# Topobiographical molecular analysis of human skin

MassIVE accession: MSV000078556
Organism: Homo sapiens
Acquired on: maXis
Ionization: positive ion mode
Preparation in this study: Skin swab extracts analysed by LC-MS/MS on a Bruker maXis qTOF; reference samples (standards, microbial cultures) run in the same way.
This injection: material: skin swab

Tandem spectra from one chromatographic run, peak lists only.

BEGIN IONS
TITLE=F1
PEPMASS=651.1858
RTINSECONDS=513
117.0871 5
183.0943 6
205.1545 5
207.1642 6
217.1045 6
247.1902 6
301.7159 5
337.1033 100
338.1060 23
392.9026 5
452.7364 6
604.9900 5
635.5337 5
649.4521 8
END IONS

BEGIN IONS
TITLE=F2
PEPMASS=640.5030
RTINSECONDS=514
125.0956 16
133.0851 33
221.1373 18
265.1668 22
337.0992 16
341.3408 16
365.1323 19
371.2258 21
385.3659 37
386.3716 19
623.5074 100
624.5098 76
625.5144 28
626.5222 13
END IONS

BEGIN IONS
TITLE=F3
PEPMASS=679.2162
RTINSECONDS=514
337.1028 45
338.1064 10
365.1342 100
366.1371 24
END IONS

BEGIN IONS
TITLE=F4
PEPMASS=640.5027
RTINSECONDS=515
133.0799 16
177.1100 24
187.1522 12
221.1287 16
325.1972 12
341.3381 12
365.1344 21
371.2245 13
385.3623 10
411.4059 10
423.3627 10
425.3704 10
623.5070 100
624.5065 27
END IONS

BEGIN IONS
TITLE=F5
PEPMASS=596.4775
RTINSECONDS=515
133.0872 9
177.1123 10
184.9907 6
221.1365 7
265.1607 7
311.2575 7
327.1969 16
328.2055 6
341.3397 13
342.3535 7
385.3647 6
561.4770 6
579.4810 100
580.4851 16
END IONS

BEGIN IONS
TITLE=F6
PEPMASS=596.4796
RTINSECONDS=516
133.0854 17
177.1100 23
221.1370 9
297.3143 14
311.2623 14
327.1994 13
328.2081 15
342.3329 9
365.1311 8
385.3673 10
579.4813 100
580.4828 65
581.4835 15
594.4567 8
END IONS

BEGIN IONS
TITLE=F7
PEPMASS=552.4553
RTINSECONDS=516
123.9421 7
133.0846 13
137.0471 8
177.1144 20
278.9290 7
283.1758 24
295.1905 7
341.3394 8
346.0177 8
385.3584 11
491.4304 14
535.4540 100
536.4589 50
537.4755 8
END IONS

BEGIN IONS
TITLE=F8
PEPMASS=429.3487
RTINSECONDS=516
91.0536 41
107.0844 47
119.0825 57
123.0826 45
133.0970 41
145.0627 41
146.1039 66
225.2206 52
233.1209 55
393.3447 52
412.3649 50
413.3760 55
427.2851 64
427.3408 100
END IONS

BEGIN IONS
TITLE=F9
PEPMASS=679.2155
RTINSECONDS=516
157.1630 5
217.0785 4
227.2034 6
245.1318 4
261.1067 4
272.1931 4
285.1728 5
337.1039 55
338.1017 15
359.2297 4
365.1355 100
366.1377 22
677.4327 6
677.4832 7
END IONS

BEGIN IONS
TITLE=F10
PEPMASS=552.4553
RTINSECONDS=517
133.0848 8
177.1118 8
178.1143 5
221.1374 8
237.2248 4
283.1740 20
284.1757 5
341.3400 7
342.3404 4
365.1348 3
385.3653 6
535.4549 100
536.4581 35
537.4648 9
END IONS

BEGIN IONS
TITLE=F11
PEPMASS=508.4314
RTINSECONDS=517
133.0861 19
155.1814 6
177.1095 9
181.1183 6
209.1197 6
239.1486 15
251.0566 5
255.2957 5
314.2698 5
341.3368 9
385.3608 5
491.4288 100
492.4326 39
493.4354 13
END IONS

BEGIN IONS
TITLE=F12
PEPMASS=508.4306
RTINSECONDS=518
133.0842 8
166.0946 3
177.1121 7
221.1393 4
239.1463 21
240.1537 5
297.3139 4
341.3515 6
342.3356 4
467.1179 3
491.4282 100
492.4333 30
493.4413 5
494.4372 4
END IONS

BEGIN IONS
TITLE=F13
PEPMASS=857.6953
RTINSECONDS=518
107.0804 5
159.1155 5
175.1060 5
201.1280 4
211.1427 5
215.1376 7
253.1904 4
393.3540 7
394.3548 4
411.3605 18
429.3717 100
430.3732 33
431.3807 6
855.6687 5
END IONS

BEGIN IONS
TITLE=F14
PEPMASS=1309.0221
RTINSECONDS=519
284.1561 9
307.2111 9
365.1382 10
451.3518 86
452.3558 40
453.3604 11
460.1316 9
469.3635 50
470.3695 27
633.9261 8
879.7189 100
880.7316 56
881.7250 19
881.7873 10
END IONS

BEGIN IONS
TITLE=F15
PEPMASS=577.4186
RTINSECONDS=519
115.1092 33
173.1529 34
232.1988 24
269.7187 31
298.7397 26
307.2424 23
338.1149 21
365.1330 55
383.3653 25
536.5652 21
568.9325 100
569.4329 47
570.4263 27
571.4209 37
END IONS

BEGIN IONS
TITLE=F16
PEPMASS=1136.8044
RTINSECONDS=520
107.9695 55
115.1082 72
117.0892 100
131.0918 60
173.1499 75
191.1603 55
237.0375 67
275.2054 55
280.9376 55
308.2571 62
314.0859 55
543.3282 62
629.8623 55
795.6094 57
END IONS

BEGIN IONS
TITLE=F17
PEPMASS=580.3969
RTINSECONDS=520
115.1096 19
117.0897 22
173.1519 20
231.1918 13
269.7148 14
327.7586 12
366.1323 12
568.9313 59
569.4353 43
569.9322 19
571.4120 27
577.4471 65
577.9478 100
578.4496 66
END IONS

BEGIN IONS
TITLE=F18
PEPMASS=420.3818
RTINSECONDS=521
97.1014 7
99.1166 6
133.0840 19
151.0958 71
152.0947 6
241.1572 11
261.1064 10
297.3148 6
320.7666 7
337.1060 11
341.3316 11
403.3758 100
404.3765 27
418.2527 6
END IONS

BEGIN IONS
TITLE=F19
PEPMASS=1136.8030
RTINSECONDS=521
115.1079 87
117.0882 47
132.9880 49
171.0792 45
173.1498 100
230.0015 45
263.1342 49
348.2917 49
366.1389 45
602.7720 47
627.2808 49
630.4966 53
795.3632 51
1096.4221 47
END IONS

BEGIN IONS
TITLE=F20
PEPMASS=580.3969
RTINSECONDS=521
115.1105 12
117.0908 12
173.1522 25
231.1918 26
233.1727 11
269.7166 11
357.2828 9
568.9343 50
569.4319 36
569.9346 30
571.4098 18
577.4463 91
577.9475 100
578.4477 41
END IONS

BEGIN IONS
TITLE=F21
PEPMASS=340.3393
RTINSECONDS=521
105.0322 23
137.1261 11
142.1133 10
163.0746 71
222.1280 11
239.2467 11
253.0828 11
300.1261 10
307.1901 10
338.1053 100
338.3374 14
END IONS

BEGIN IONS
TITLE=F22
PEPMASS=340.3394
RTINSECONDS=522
97.1002 11
105.0323 44
105.0560 9
151.1402 10
154.0529 11
163.0750 60
164.0715 11
184.8607 9
214.1589 10
233.1542 10
282.2992 9
289.2123 10
338.1065 100
338.3434 15
END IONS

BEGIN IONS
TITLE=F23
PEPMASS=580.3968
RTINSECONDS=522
115.1096 17
117.0900 7
118.0930 7
173.1513 32
231.1943 13
298.7405 12
568.9337 39
569.4365 51
569.9360 26
571.4112 30
571.9142 19
577.4468 83
577.9481 100
578.4509 62
END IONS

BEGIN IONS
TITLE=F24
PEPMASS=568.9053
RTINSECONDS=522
97.0649 25
115.1099 38
117.0890 36
173.1511 100
174.1522 26
231.1930 51
232.1977 22
233.1756 22
243.1756 37
269.7189 25
289.2312 22
298.7357 51
302.2136 30
423.3358 23
END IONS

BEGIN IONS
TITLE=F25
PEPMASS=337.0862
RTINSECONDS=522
97.0649 54
111.1137 54
125.1334 51
197.2028 59
215.0210 59
224.0077 54
249.1447 49
264.8658 54
300.1572 59
319.0795 69
319.1806 54
321.0801 51
335.1769 100
335.3063 59
END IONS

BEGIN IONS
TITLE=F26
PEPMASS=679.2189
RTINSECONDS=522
117.0893 4
145.1010 5
163.0824 4
261.1119 5
337.1028 57
338.1048 6
339.2863 5
340.3578 5
365.1327 100
365.9948 4
366.1385 23
367.1405 8
676.4687 4
677.4619 4
END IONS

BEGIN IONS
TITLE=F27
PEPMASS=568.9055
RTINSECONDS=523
105.0683 22
115.1106 69
116.1134 23
117.0896 45
173.1525 100
174.1557 26
231.1932 73
233.1720 52
251.1840 31
269.7180 31
270.2152 22
298.7377 32
327.7600 25
347.2722 29
END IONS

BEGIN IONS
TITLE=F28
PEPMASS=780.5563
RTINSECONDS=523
117.0901 10
197.1136 7
231.1519 9
233.1648 7
261.1099 12
327.7624 7
337.1004 44
338.1056 14
365.1345 100
366.1384 29
367.1363 10
465.3668 20
466.3711 12
777.6151 10
END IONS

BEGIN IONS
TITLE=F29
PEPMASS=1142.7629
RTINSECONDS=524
115.1120 22
117.0925 13
149.1352 15
211.1350 13
231.1918 17
278.2185 16
338.1032 12
363.2575 12
366.1322 14
556.4102 12
1137.8716 43
1138.8607 100
1139.8678 93
1140.8657 35
END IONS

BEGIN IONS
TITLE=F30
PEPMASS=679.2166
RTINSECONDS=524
111.0801 3
153.0920 3
155.0811 4
224.1684 4
235.1620 3
250.1499 4
261.1057 6
337.1027 51
338.1057 16
365.1341 100
366.1361 25
429.1218 4
545.2489 3
677.4608 6
END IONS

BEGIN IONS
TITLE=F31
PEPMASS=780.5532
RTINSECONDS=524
95.0792 9
115.0694 9
115.1123 14
173.1523 29
337.1036 61
338.1055 13
365.1333 100
366.1403 32
429.2824 12
465.3700 24
466.3676 20
553.7590 10
772.0750 14
776.6573 9
END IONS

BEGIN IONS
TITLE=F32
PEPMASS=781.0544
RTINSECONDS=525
115.1101 12
173.1526 8
233.0840 7
337.1029 50
338.1057 27
343.1542 10
360.1812 11
365.1318 100
366.1370 28
465.3695 21
466.3659 11
772.5826 12
775.0449 7
779.4972 13
END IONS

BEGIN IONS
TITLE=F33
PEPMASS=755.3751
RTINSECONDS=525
163.0796 6
173.1447 6
227.2416 7
234.0776 7
298.7358 8
313.1316 7
315.1613 7
317.2649 6
337.1024 100
338.1045 25
365.1323 15
378.2397 6
386.2665 6
441.2943 8
END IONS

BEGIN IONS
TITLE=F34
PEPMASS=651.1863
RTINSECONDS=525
107.9633 6
157.1214 7
233.0748 16
235.1648 7
244.1797 7
255.2355 6
269.2406 7
269.7183 7
315.0590 7
337.1022 100
338.1057 35
339.1123 10
365.1352 9
649.4697 7
END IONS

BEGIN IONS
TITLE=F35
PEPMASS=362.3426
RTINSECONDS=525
105.0316 37
106.0369 5
158.9624 4
162.8105 4
163.0732 100
164.0780 13
165.0762 4
177.9706 3
190.8965 4
202.9958 3
221.1244 4
266.0672 3
319.2476 4
326.1979 3
END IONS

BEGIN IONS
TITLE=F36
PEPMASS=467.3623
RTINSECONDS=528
105.0304 41
135.1164 44
137.1331 39
155.1753 39
193.1172 39
209.1665 38
210.1914 38
216.1945 39
239.1464 74
240.1518 41
423.3221 38
451.3678 49
464.3549 51
465.3621 100
END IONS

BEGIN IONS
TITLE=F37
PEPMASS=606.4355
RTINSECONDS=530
111.0655 29
173.1521 40
261.1097 56
262.1098 41
267.1575 34
273.1745 32
301.2155 31
365.1341 100
366.1364 53
597.9562 72
598.4539 41
598.9461 42
600.4321 43
604.5522 40
END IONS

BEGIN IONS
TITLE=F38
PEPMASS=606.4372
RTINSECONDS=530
115.1074 19
173.1516 43
231.1962 21
233.1732 26
267.1596 15
290.2168 14
357.2846 19
365.1326 100
366.1396 33
597.9521 45
598.4614 44
598.9467 28
599.9385 17
603.4906 18
END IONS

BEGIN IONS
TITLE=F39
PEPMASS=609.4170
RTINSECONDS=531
115.1086 23
173.1536 16
243.1779 19
267.1528 14
327.7616 16
423.3607 25
584.7353 12
597.9457 22
598.4485 20
598.9546 12
600.4262 21
606.4651 94
606.9672 100
607.4715 72
END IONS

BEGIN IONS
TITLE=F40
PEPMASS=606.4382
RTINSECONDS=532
115.1106 17
117.0924 15
173.1516 37
231.1954 11
233.1727 22
365.1338 16
366.1464 9
597.9548 100
598.4579 41
598.9557 29
599.4583 15
600.4266 24
600.9291 10
603.4042 9
END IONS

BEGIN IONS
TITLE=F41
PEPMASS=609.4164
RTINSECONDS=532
115.1105 17
117.0888 9
173.1508 30
289.2357 9
423.3594 48
424.3637 12
597.9532 37
598.4559 31
598.9631 11
600.4283 9
600.9321 9
606.4675 100
606.9679 98
607.4687 64
END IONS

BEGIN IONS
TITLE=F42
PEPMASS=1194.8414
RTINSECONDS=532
115.1110 92
155.1057 88
215.0760 88
243.0376 81
245.1343 92
261.2152 85
267.1157 88
366.1374 85
370.2856 100
531.3592 92
577.4840 92
636.5358 85
761.1921 81
1191.8544 100
END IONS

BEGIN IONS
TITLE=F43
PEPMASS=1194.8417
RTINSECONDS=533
115.1099 100
117.0914 51
173.1521 71
174.1534 37
175.1282 32
231.1895 35
232.2046 45
282.2186 34
365.1328 60
487.3735 34
508.8397 40
546.4328 34
642.4335 35
1177.8501 42
END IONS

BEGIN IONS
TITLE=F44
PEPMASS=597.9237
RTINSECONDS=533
115.1113 35
117.0884 73
141.1119 47
173.1519 100
174.1548 53
175.1256 36
214.1470 43
231.1923 91
270.2149 40
279.1841 36
290.2397 43
298.7344 67
327.7575 38
560.5041 55
END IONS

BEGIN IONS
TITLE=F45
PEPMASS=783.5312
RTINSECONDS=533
115.1094 7
173.1525 5
175.1282 5
231.1929 7
233.1712 6
337.1065 7
365.1335 100
366.1351 30
367.1400 11
429.2808 5
772.5724 5
780.5892 36
781.0947 60
781.5901 29
END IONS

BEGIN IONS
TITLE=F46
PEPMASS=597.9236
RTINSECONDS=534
115.1110 47
117.0899 28
173.1518 100
214.1530 26
231.1937 52
233.1732 26
243.1742 27
269.7162 36
270.2174 31
289.2347 20
317.1720 20
327.7583 34
347.2750 20
560.5073 23
END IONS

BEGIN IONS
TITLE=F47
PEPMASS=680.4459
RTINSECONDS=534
261.1085 17
327.0755 14
337.1021 52
338.1032 6
365.1343 100
366.1378 39
367.1347 7
383.1386 15
439.2002 26
440.2052 9
495.2586 9
607.3862 6
663.4501 48
664.4555 30
END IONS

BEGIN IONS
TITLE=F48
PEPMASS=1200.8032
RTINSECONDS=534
117.0882 25
123.9441 23
394.9545 24
534.4348 25
596.3312 24
609.3696 23
713.4645 23
755.8433 24
891.5373 25
930.1472 25
1195.9122 98
1196.9050 80
1197.9100 100
1198.9235 57
END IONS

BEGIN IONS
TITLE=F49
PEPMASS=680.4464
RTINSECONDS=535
261.1099 14
327.0734 15
337.1028 59
338.1050 14
365.1338 100
366.1363 30
367.1369 6
383.1393 33
439.2003 27
495.2632 9
607.3856 8
663.4516 78
664.4560 42
665.4567 17
END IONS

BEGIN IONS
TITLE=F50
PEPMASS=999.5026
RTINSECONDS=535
337.1018 100
338.1057 26
339.1050 5
496.2617 5
664.4604 3
685.4362 14
686.4413 11
687.4316 5
END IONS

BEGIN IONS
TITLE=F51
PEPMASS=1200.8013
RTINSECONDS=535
117.0871 10
184.8876 12
203.0526 11
270.9640 11
406.3276 11
495.2640 14
537.4011 15
807.3339 11
850.3392 15
1192.2812 13
1195.9097 38
1196.9026 100
1197.9164 40
1198.9008 17
END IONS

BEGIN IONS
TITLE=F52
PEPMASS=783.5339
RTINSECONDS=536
115.1098 11
117.0910 10
173.1526 9
233.1693 10
261.1082 5
342.0088 4
365.1330 100
366.1359 23
367.1367 12
659.4875 5
772.0774 9
780.5925 41
781.0947 56
781.5958 51
END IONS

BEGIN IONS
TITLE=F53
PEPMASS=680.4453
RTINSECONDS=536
261.1069 8
327.0767 33
337.1023 48
365.1317 51
366.1365 18
383.1392 40
439.2000 38
440.2021 12
495.2644 17
496.2657 15
607.3847 6
663.4506 100
664.4542 51
665.4597 20
END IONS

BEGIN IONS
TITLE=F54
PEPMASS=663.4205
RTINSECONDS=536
251.0476 23
269.7151 20
327.0777 100
328.0804 40
337.1010 15
365.1323 18
383.1392 54
384.1398 25
439.2009 40
440.1994 29
495.2625 19
496.2661 15
607.3917 45
661.4656 21
END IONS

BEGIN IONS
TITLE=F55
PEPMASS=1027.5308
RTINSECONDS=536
365.1346 100
366.1362 26
367.1371 4
495.2629 7
496.2642 5
664.4596 3
665.4489 5
685.4322 10
686.4418 4
END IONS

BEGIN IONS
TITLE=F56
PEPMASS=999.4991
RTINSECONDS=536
337.1023 100
338.1045 23
338.2392 4
339.1052 8
517.3812 4
685.4318 21
686.4385 9
END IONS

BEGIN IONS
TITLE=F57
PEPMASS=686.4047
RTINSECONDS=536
108.0707 64
137.0933 83
151.0373 55
291.1152 57
308.2011 60
337.1035 79
389.2772 57
444.9018 57
613.4200 60
659.0787 62
665.4548 100
667.4728 67
683.9101 69
684.6262 71
END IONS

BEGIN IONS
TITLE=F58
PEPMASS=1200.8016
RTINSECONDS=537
114.8923 20
173.1552 22
306.0583 21
365.1317 22
389.9168 21
427.3110 22
495.2662 21
500.2474 20
535.4319 34
1195.9056 52
1196.9114 100
1197.9133 94
1198.5428 21
1198.8826 21
END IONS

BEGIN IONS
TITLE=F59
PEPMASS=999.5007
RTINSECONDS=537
337.1032 100
338.1067 17
339.1089 4
685.4349 12
686.4377 7
END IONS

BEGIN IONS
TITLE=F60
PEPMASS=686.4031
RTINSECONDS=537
117.0872 84
157.1031 54
180.1445 48
206.1383 78
210.1194 48
215.1610 48
233.1722 48
243.1778 52
267.1584 60
272.1896 56
440.2067 100
606.4731 50
665.4568 98
667.4595 64
END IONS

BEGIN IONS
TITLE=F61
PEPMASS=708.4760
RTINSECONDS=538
95.0850 4
327.0762 13
337.1033 13
365.1340 100
366.1379 19
367.1390 8
383.1338 16
384.1393 5
439.1989 22
440.2041 5
487.3348 4
495.2584 12
663.4527 24
664.4572 12
END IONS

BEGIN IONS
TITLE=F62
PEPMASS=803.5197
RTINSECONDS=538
95.0850 8
112.0851 11
141.1123 100
261.1033 8
365.1385 14
379.2193 7
383.1311 11
439.1958 15
495.2618 18
496.2631 8
517.3747 7
640.5505 8
733.4971 8
801.7349 7
END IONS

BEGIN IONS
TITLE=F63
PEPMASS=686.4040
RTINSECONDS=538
157.1226 100
172.1318 54
233.1838 58
267.1538 96
337.2356 56
352.2778 54
376.9082 54
385.1433 62
395.3574 56
441.2051 65
497.2698 62
665.4647 62
666.4623 77
676.9786 58
END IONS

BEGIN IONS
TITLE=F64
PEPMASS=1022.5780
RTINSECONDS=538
343.1522 11
365.1349 100
366.1394 12
439.2004 21
495.2653 36
496.2720 14
551.3260 10
552.3346 7
663.4544 41
664.4579 19
665.4584 7
680.4745 7
685.4395 12
686.4376 6
END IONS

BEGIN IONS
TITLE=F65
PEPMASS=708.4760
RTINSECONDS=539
212.1217 14
251.0466 7
327.0741 11
337.0971 6
365.1350 100
366.1374 27
367.1334 7
383.1428 16
384.1488 7
439.2054 12
495.2649 7
496.2744 6
663.4538 16
664.4560 31
END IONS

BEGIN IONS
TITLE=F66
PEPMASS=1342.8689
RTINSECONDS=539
495.2605 49
496.2627 20
551.3273 84
552.3317 58
553.3396 16
607.3920 95
608.3917 63
663.4557 100
664.4562 59
665.4615 27
680.4786 26
681.4833 17
685.4391 51
686.4482 40
END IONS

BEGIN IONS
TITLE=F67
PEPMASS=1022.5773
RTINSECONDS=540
163.0717 7
337.1028 5
343.1586 7
365.1354 100
366.1389 12
439.1996 14
495.2647 34
496.2693 13
551.3293 7
663.4523 31
664.4559 20
665.4525 6
685.4352 7
686.4304 7
END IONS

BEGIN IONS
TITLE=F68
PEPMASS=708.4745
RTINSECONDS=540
251.0449 5
327.0796 11
365.1343 100
366.1397 32
367.1389 10
383.1411 13
439.1989 16
440.2038 4
485.3841 5
495.2626 10
496.2656 4
663.4529 14
664.4532 11
665.4677 5
END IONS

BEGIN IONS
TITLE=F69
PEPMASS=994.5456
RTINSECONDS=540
337.1039 100
338.1069 5
383.1390 6
439.2031 20
440.2054 7
495.2668 25
496.2655 10
497.2658 3
551.3279 6
552.3406 6
663.4551 15
664.4606 6
681.4823 4
685.4321 25
END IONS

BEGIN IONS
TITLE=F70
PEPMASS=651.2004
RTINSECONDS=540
121.1033 6
185.0070 5
197.0997 6
231.2005 8
261.1101 8
277.9206 6
319.9913 8
337.1030 100
337.2288 6
338.1091 30
339.1100 13
541.0980 6
649.4293 8
649.4846 6
END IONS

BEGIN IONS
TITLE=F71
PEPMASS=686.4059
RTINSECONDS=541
132.0862 98
213.1590 63
235.1558 73
267.1504 81
302.2133 68
365.1341 88
367.1327 81
376.8647 66
601.4771 95
602.4866 100
654.4833 66
665.4641 73
666.4608 63
683.5154 81
END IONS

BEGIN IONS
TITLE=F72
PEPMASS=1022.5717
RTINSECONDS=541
163.0727 5
343.1495 6
365.1343 100
366.1340 6
383.1416 6
439.1961 11
495.2640 30
496.2655 11
551.3298 9
552.3311 7
608.3804 6
663.4546 30
664.4596 25
685.4366 12
END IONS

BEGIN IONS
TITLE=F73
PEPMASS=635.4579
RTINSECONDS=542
115.1106 27
117.0872 38
231.1930 31
270.2186 26
325.1952 35
326.2415 36
337.1016 35
404.0909 27
626.9719 100
627.4752 39
629.9589 36
632.4157 31
633.4202 30
633.4532 46
END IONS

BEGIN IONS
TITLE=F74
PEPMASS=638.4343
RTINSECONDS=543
115.1112 9
117.0880 9
173.1530 9
231.1916 10
233.1743 8
298.7395 8
337.1040 11
599.4577 7
626.9825 18
627.4734 12
627.9681 9
635.4876 46
635.9893 100
636.4932 41
END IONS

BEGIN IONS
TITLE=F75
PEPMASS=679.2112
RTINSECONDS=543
261.1106 7
327.0765 14
337.1026 55
338.1066 15
365.1335 100
366.1369 21
383.1378 27
384.1420 7
439.2020 26
495.2649 15
496.2678 6
663.4508 66
664.4526 31
665.4589 7
END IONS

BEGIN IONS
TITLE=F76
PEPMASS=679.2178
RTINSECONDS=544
261.1032 6
327.0764 15
328.0821 6
337.1031 70
338.1069 18
365.1339 100
366.1350 33
367.1459 6
383.1401 14
384.1405 6
439.2012 20
495.2621 6
663.4536 41
664.4611 23
END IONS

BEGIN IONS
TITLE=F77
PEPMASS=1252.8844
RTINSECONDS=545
111.0739 96
117.0915 96
151.1476 96
173.1531 92
289.0974 92
293.1376 81
313.1638 81
384.7955 81
401.2862 81
505.9162 85
561.4446 85
629.5140 100
639.4296 92
670.7223 88
END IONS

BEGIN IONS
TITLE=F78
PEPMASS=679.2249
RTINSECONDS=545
337.1030 48
338.1057 8
365.1343 100
366.1396 23
367.1358 5
439.2023 5
495.2685 5
551.3298 6
552.3309 6
607.3947 4
640.4545 4
663.4534 9
664.4630 5
676.3735 4
END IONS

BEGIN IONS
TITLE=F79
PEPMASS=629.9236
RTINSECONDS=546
115.1078 48
117.0884 17
173.1521 100
175.1324 33
214.1510 16
231.1943 20
233.1721 19
269.7145 15
270.2195 22
298.7392 16
327.7590 14
626.9736 59
627.4743 49
627.9725 53
END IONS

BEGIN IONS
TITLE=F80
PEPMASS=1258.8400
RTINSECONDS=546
99.0434 23
117.0858 25
164.9180 20
296.1474 21
347.1906 23
391.2729 21
547.4749 22
743.7957 20
1030.9583 19
1238.9310 21
1253.9403 55
1254.9463 100
1255.9480 35
1256.9531 22
END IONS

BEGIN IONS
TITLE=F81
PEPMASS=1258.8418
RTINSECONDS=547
115.1084 20
116.1146 15
117.0914 17
118.0961 19
173.0770 17
274.2006 15
290.2443 17
536.4362 16
746.5582 15
833.6439 16
1253.9325 62
1254.9500 100
1255.9591 40
1256.9108 42
END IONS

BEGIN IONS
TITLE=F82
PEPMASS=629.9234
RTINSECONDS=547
115.1109 41
117.0900 28
173.1514 63
174.1530 35
203.1812 18
231.1922 48
233.1753 23
269.7184 28
270.2149 29
298.7401 23
301.2121 21
626.9734 100
627.4766 81
627.9780 38
END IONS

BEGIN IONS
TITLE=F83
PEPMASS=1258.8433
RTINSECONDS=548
141.1054 20
231.0580 20
233.0721 20
250.9051 19
411.3608 20
442.8623 20
455.3079 20
583.4388 20
616.4379 20
1253.9424 41
1254.9497 100
1255.9685 54
1256.9463 31
1257.3054 29
END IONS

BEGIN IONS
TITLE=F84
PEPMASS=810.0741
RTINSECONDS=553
140.1412 4
173.1556 4
267.1532 4
283.2621 4
337.1067 5
365.1339 100
366.1420 19
367.1326 4
368.1738 3
385.8102 3
466.3677 3
469.3269 4
807.5204 5
808.5021 4
END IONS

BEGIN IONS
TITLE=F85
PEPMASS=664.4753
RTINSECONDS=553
115.1124 68
117.0886 100
173.1487 84
184.8879 48
227.1941 43
269.2463 80
271.1902 70
365.1382 48
366.1373 77
495.2734 56
656.4935 83
660.4997 70
662.5078 52
662.5877 45
END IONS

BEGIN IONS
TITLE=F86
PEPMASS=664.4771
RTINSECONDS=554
115.1089 85
117.0891 49
173.1508 96
233.1731 49
325.1984 76
365.1316 97
366.1383 44
395.3579 44
656.5001 100
656.9987 51
658.9658 48
661.4971 75
662.5853 57
662.8454 67
END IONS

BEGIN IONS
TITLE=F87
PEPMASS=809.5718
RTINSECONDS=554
117.0923 5
163.0724 5
173.1506 7
174.1563 6
175.1258 11
234.1753 5
283.2645 5
337.0975 7
365.1334 100
366.1379 30
438.3345 5
469.3120 4
471.3904 5
807.5715 8
END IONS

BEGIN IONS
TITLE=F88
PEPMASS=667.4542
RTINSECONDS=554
115.1113 17
173.1516 20
233.1704 13
298.7353 12
325.2032 12
326.2047 15
365.1341 28
371.2458 12
655.9897 25
656.4903 15
664.5117 83
665.0104 100
665.5130 44
665.8035 14
END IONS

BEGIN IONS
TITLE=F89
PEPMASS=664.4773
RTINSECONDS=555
117.0895 42
173.1523 87
175.1313 45
325.1958 29
327.7589 31
337.1003 36
365.1351 52
655.9996 100
656.4963 66
657.0017 45
658.4708 31
662.1855 30
662.5154 26
662.8468 25
END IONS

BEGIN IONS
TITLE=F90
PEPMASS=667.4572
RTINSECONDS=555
115.1108 16
117.0893 9
173.1527 15
231.1930 8
269.7171 6
337.1089 7
365.1344 9
655.9968 7
656.4942 12
656.9982 12
658.4664 6
664.5083 100
665.0115 91
665.5117 45
END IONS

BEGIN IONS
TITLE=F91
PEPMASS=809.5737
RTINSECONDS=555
115.1102 7
117.0899 6
163.0715 6
173.1507 8
231.2001 4
233.1758 4
283.2625 9
337.0995 12
343.1595 4
365.1344 100
366.1380 36
469.3306 5
561.4481 5
807.6298 4
END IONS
